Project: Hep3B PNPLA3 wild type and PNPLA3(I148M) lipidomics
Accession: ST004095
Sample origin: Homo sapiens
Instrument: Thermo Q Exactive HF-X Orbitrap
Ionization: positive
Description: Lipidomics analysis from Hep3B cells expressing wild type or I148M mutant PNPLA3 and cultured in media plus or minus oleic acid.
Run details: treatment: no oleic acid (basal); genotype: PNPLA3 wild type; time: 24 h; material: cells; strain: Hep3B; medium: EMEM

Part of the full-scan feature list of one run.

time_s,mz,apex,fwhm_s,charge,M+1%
1163,256.2633,5.2e5,45,-,-
1164,778.7648,1.6e6,5,1,53
1164,848.7298,1.2e6,5,-,-
1164,804.7800,1.1e6,5,1,65
1164,739.7028,6.5e5,20,-,-
1165,797.6611,3.7e6,6,1,57
1165,551.5035,1.9e6,5,1,40
1166,204.0978,5.2e5,128,-,-
1167,952.7439,1.2e6,11,-,-
1167,965.9119,5.3e5,10,-,-
1168,909.7714,3.5e6,13,-,-
1168,996.8002,2.5e6,5,1,81
1168,1485.0517,1.0e6,11,1,111
1168,853.6673,7.6e5,12,1,80
1168,682.6144,7.3e5,4,-,-
1168,967.7143,6.9e5,10,1,66
1168,913.7247,6.4e5,9,1,74
1168,879.6841,6.3e5,12,-,-
1168,958.7851,5.5e5,6,-,-
1168,963.8166,5.5e5,6,-,-
1169,859.7564,7.1e6,16,-,-
1169,925.7251,5.8e6,5,1,63
1169,837.6939,3.1e6,10,1,52
1169,1565.4129,2.6e6,6,1,114
1169,369.3513,2.5e6,9,1,33
1169,941.6994,2.2e6,5,1,74
1169,887.7090,1.5e6,5,1,54
1169,863.7085,1.3e6,6,1,56
1169,976.7948,1.2e6,5,1,90
1169,1548.3853,1.1e6,4,1,111
1169,888.7646,9.6e5,13,1,58
1169,861.6931,8.0e5,5,-,-
1169,1528.4174,5.4e5,4,1,79
1169,226.9513,5.3e5,44,-,-
1169,938.7824,5.2e5,5,1,75
1169,962.8119,5.1e5,13,-,-
1170,856.7389,5.9e6,5,1,60
1170,516.5141,8.9e5,4,-,-
1170,931.9156,8.6e5,5,1,70
1170,760.6904,6.8e5,12,-,-
